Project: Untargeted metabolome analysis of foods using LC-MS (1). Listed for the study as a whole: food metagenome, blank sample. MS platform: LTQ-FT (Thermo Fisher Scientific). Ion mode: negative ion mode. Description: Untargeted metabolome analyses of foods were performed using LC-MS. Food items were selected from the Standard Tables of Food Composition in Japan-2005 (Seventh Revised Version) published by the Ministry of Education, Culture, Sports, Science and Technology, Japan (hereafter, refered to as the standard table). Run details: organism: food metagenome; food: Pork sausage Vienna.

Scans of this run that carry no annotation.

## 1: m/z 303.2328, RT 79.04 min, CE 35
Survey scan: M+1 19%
206.2218 : 10, 259.2534 : 38, 260.2668 : 100, 285.2433 : 18, 286.2119 : 21

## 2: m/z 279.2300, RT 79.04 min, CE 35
183.1180 : 3, 211.2039 : 3, 223.1273 : 3, 233.1347 : 2, 243.2379 : 7, 243.9238 : 12, 251.2587 : 6, 259.1230 : 5, 261.2468 : 100, 262.0057 : 3

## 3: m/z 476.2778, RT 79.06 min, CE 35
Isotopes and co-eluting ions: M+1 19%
279.2820 : 100, 280.2816 : 34

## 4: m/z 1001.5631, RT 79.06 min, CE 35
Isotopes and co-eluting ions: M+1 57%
400.1246 : 16, 478.2713 : 30, 500.3196 : 91, 501.2735 : 76, 512.2354 : 16, 763.4116 : 20, 922.5439 : 24, 925.5320 : 100, 944.9791 : 17, 980.8013 : 39

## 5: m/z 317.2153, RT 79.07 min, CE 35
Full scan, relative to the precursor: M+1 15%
299.2480 : 100, 301.3079 : 3

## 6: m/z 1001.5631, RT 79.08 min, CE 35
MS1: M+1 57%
500.5234 : 70, 501.1824 : 40, 564.1466 : 44, 694.0715 : 99, 695.3268 : 53, 698.5626 : 99, 701.0848 : 33, 750.1628 : 100, 758.1089 : 39, 918.9454 : 77

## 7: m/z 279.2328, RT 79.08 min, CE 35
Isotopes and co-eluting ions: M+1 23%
235.2757 : 4, 236.0189 : 2, 243.1309 : 5, 243.9236 : 7, 251.2614 : 6, 259.1858 : 5, 261.2170 : 100, 261.9541 : 5, 263.2686 : 2, 263.9661 : 3

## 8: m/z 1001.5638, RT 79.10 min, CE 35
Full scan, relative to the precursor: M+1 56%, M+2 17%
280.2636 : 10, 319.0927 : 12, 456.2366 : 23, 476.2537 : 81, 477.4438 : 20, 500.2522 : 100, 501.3383 : 23, 641.0159 : 7, 936.8965 : 22, 983.5814 : 7

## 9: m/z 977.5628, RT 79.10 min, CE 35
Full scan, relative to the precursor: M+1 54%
352.2151 : 33, 475.6953 : 33, 477.4858 : 77, 647.5126 : 35, 670.3101 : 55, 814.9709 : 44, 864.7083 : 65, 915.7137 : 27, 918.6403 : 100, 935.6154 : 39

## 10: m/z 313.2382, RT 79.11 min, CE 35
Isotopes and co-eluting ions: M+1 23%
165.1719 : 4, 171.1578 : 28, 183.1201 : 3, 199.1887 : 4, 201.0780 : 100, 269.2757 : 4, 277.2525 : 39, 293.2662 : 3, 295.3129 : 77, 298.1770 : 3

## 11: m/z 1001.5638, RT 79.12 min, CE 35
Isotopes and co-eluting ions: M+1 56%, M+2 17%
305.1340 : 84, 368.0571 : 100, 477.5399 : 91, 648.4592 : 31, 812.1451 : 27, 866.3182 : 85, 882.2820 : 63, 956.1646 : 31, 964.8000 : 36, 985.5272 : 30

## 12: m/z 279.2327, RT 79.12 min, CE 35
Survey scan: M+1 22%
242.0962 : 3, 243.0938 : 4, 244.0168 : 19, 247.1720 : 2, 252.0762 : 4, 259.0067 : 5, 261.2213 : 100, 261.9441 : 7, 263.1182 : 4, 264.2079 : 8

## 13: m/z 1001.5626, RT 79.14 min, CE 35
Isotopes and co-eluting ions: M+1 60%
285.0716 : 18, 304.1849 : 14, 307.2612 : 20, 458.1141 : 18, 476.6804 : 13, 477.5472 : 11, 500.3327 : 100, 502.2869 : 46, 748.5933 : 12, 749.5816 : 15

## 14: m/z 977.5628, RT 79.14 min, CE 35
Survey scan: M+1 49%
303.3081 : 17, 368.2528 : 14, 434.2613 : 10, 476.3661 : 100, 477.5304 : 49, 500.2453 : 15, 674.9525 : 9, 821.5203 : 11, 941.4216 : 20, 960.6077 : 10

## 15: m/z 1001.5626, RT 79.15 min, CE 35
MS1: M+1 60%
476.3075 : 96, 501.3883 : 73, 583.1782 : 59, 670.6786 : 26, 687.3763 : 100, 736.2423 : 31, 758.1088 : 19, 942.6970 : 37, 955.4397 : 46, 966.2075 : 18

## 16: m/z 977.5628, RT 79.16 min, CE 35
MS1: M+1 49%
303.2828 : 15, 397.0242 : 19, 476.3099 : 34, 477.3824 : 100, 478.4198 : 49, 500.2532 : 95, 847.5765 : 16, 898.7220 : 35, 915.6720 : 70, 934.5644 : 19

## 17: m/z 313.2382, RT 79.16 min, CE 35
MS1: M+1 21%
165.0827 : 4, 171.0829 : 41, 183.2198 : 5, 199.1512 : 3, 201.1572 : 100, 251.2706 : 4, 269.2815 : 7, 277.3095 : 49, 295.2406 : 96, 298.1920 : 4

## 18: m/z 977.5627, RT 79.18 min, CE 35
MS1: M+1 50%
279.2126 : 15, 280.3263 : 50, 476.3998 : 74, 477.3553 : 100, 500.3508 : 19, 531.4227 : 17, 646.1470 : 21, 681.3082 : 19, 697.5240 : 12, 779.3480 : 16

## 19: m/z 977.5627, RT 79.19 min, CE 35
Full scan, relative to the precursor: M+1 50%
476.5222 : 75, 500.2669 : 7, 501.3002 : 18, 605.4016 : 25, 844.2243 : 100, 905.1777 : 20, 917.2086 : 10, 924.1203 : 5, 934.6528 : 15

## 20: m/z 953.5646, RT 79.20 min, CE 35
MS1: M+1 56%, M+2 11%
467.3514 : 5, 476.1714 : 100, 497.9239 : 4, 674.3329 : 5, 861.0400 : 15

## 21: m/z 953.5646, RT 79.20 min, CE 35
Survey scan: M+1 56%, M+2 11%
464.3328 : 68, 476.3299 : 16, 477.2651 : 42, 512.3565 : 26, 735.2706 : 49, 761.3300 : 17, 880.6835 : 100, 910.7653 : 78, 918.7849 : 38, 936.5674 : 57

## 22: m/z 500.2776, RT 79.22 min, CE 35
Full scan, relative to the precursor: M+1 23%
259.3426 : 8, 303.2742 : 100

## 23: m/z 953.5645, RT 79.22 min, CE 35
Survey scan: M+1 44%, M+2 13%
279.2658 : 16, 369.2142 : 13, 475.8770 : 32, 476.4916 : 100, 588.3401 : 12, 664.1470 : 15, 803.2501 : 21, 828.9553 : 23, 906.6487 : 10, 925.2769 : 9

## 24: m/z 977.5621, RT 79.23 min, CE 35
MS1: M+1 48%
455.1135 : 12, 476.3342 : 100, 477.2578 : 57, 478.4309 : 25, 479.5108 : 26, 500.1987 : 98, 715.5172 : 18, 818.5623 : 16, 934.5053 : 17, 960.3430 : 13

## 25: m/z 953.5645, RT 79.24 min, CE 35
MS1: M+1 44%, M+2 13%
467.3649 : 34, 476.2796 : 80, 477.2733 : 61, 796.0494 : 47, 858.5748 : 27, 880.3604 : 86, 884.5621 : 29, 892.8815 : 100, 910.6008 : 45, 924.7667 : 46

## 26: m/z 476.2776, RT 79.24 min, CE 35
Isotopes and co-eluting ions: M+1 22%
279.3135 : 51, 280.2935 : 100, 281.3039 : 43, 434.1998 : 15

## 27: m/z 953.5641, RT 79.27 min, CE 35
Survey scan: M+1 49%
419.1613 : 11, 476.4251 : 100, 500.1512 : 10, 848.6496 : 16, 860.9540 : 4, 873.5963 : 4, 894.6168 : 9

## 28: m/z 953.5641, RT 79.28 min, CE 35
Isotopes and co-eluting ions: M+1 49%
355.3691 : 15, 476.3715 : 79, 477.2267 : 100, 596.5599 : 46, 673.3287 : 86, 833.9299 : 39, 906.6113 : 37, 910.5831 : 37, 916.5496 : 17, 936.6208 : 16

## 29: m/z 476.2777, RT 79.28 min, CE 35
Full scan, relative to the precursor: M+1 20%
253.2386 : 2, 279.3268 : 60, 280.3120 : 100, 281.2856 : 54, 285.2180 : 3, 434.2249 : 18, 442.0609 : 2

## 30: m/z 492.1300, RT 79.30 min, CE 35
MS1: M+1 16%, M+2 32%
454.2124 : 49, 455.2151 : 32, 456.2437 : 100

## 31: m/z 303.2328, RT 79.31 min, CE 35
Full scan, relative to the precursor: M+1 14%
205.1345 : 17, 259.2653 : 100, 285.2256 : 19

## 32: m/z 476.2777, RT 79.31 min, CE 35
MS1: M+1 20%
214.0905 : 2, 253.2198 : 2, 279.3455 : 60, 280.3058 : 100, 281.2628 : 59, 285.1992 : 3, 434.3691 : 18

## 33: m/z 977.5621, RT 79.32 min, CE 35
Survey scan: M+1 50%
501.3093 : 39, 668.9761 : 27, 746.6141 : 22, 787.8226 : 8, 841.5068 : 11, 849.5945 : 15, 850.5455 : 12, 883.6873 : 45, 917.4316 : 100

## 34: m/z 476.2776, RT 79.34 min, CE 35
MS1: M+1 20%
279.2512 : 100

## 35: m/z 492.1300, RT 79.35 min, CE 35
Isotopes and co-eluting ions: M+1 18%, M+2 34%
454.2063 : 55, 455.4302 : 46, 456.2446 : 100

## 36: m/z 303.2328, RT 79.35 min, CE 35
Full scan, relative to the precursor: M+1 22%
205.2146 : 16, 259.2786 : 100, 285.2907 : 25

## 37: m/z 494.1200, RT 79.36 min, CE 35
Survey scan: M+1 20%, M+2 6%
455.4043 : 13, 456.2458 : 100, 457.2303 : 24, 458.2077 : 76

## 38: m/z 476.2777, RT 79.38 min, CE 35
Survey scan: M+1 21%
279.2299 : 100

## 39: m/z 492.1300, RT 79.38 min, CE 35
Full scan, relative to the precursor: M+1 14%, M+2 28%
454.2422 : 47, 455.2415 : 30, 456.2122 : 100

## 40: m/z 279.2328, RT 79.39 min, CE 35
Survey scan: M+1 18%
83.0319 : 5, 235.8642 : 20, 237.1165 : 5, 243.3039 : 8, 243.9623 : 78, 259.1796 : 6, 261.2263 : 95, 262.0950 : 100, 262.9545 : 9, 265.0570 : 17

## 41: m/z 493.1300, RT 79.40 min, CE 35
454.2838 : 32, 455.2103 : 53, 456.2424 : 77, 457.2008 : 100, 458.2848 : 3

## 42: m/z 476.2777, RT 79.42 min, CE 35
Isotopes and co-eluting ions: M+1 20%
279.2667 : 100

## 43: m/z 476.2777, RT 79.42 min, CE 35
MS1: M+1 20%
279.2753 : 100, 280.2684 : 25

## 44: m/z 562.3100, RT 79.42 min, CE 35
277.2903 : 3, 476.3964 : 6, 502.2838 : 100

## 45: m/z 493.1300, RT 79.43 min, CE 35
454.2301 : 51, 455.2956 : 31, 456.2386 : 100, 457.2282 : 62

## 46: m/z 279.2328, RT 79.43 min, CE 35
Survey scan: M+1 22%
119.0016 : 4, 208.0311 : 3, 236.0107 : 12, 236.8443 : 5, 243.8047 : 92, 244.9588 : 6, 262.1128 : 100, 262.9012 : 5, 265.0339 : 15, 265.7997 : 4

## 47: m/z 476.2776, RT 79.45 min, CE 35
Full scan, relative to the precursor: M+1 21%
279.2819 : 100, 280.2874 : 18

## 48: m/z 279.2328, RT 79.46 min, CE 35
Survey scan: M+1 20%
192.9963 : 2, 235.2161 : 3, 236.0401 : 3, 237.0375 : 3, 241.0565 : 2, 243.8133 : 24, 251.2145 : 4, 259.3081 : 8, 261.2746 : 100, 262.0133 : 4

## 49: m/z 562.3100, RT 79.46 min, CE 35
476.3491 : 5, 477.3416 : 2, 502.3748 : 100, 516.0135 : 3

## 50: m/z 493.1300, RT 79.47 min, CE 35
454.2022 : 46, 455.2598 : 25, 456.2522 : 100, 457.2091 : 53

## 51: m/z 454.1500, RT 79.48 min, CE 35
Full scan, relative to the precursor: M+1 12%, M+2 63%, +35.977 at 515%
200.8139 : 100, 201.9052 : 4, 271.0065 : 3, 407.3009 : 8, 408.4081 : 3, 417.3557 : 3, 418.3814 : 3, 419.3347 : 6, 436.2162 : 3, 439.2220 : 22

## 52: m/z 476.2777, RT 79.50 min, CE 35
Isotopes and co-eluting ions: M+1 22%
279.2505 : 100, 280.2519 : 40

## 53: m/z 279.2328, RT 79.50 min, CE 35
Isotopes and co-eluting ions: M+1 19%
224.7844 : 2, 235.8125 : 8, 237.0616 : 2, 243.2890 : 11, 244.0032 : 20, 250.9985 : 8, 259.2400 : 6, 261.2952 : 100, 262.1047 : 4, 264.0195 : 7

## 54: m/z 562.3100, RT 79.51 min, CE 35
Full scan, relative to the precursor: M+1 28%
277.3047 : 2, 476.2205 : 3, 502.3215 : 100, 525.9138 : 3

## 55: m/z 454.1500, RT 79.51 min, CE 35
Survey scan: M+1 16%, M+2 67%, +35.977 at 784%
196.0503 : 3, 200.8061 : 100, 201.8547 : 3, 215.8685 : 3, 218.9517 : 4, 341.1973 : 4, 407.4670 : 9, 408.3463 : 5, 434.9977 : 2, 439.2375 : 17

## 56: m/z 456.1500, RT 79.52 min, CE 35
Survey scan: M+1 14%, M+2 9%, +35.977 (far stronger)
200.9086 : 23, 201.9470 : 12, 202.8960 : 100, 412.3803 : 5, 419.3847 : 13, 420.3251 : 22, 421.2490 : 11, 438.3304 : 7, 440.1764 : 8, 441.2604 : 26

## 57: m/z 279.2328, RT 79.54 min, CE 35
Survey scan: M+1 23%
204.8836 : 5, 233.1499 : 3, 236.2862 : 4, 243.2686 : 10, 243.9907 : 43, 251.1134 : 10, 261.2539 : 100, 262.0663 : 14, 263.1552 : 4, 264.0679 : 3

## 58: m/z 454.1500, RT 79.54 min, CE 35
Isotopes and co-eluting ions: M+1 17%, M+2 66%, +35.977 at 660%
200.9262 : 100, 201.7886 : 3, 242.7434 : 4, 407.3634 : 9, 415.0483 : 3, 417.5034 : 4, 419.2974 : 6, 435.1588 : 4, 438.3064 : 4, 439.2636 : 23

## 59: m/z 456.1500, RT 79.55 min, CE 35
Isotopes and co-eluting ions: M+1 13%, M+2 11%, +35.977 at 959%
200.8207 : 26, 202.0834 : 13, 202.8348 : 100, 419.2298 : 8, 420.1438 : 10, 421.2739 : 11, 437.2845 : 4, 438.3826 : 8, 440.1878 : 7, 441.2588 : 28

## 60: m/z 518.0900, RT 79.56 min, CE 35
431.3912 : 16, 445.7482 : 4, 446.3881 : 23, 454.4136 : 3, 480.1713 : 6, 482.1701 : 100, 499.3120 : 5, 500.4924 : 3
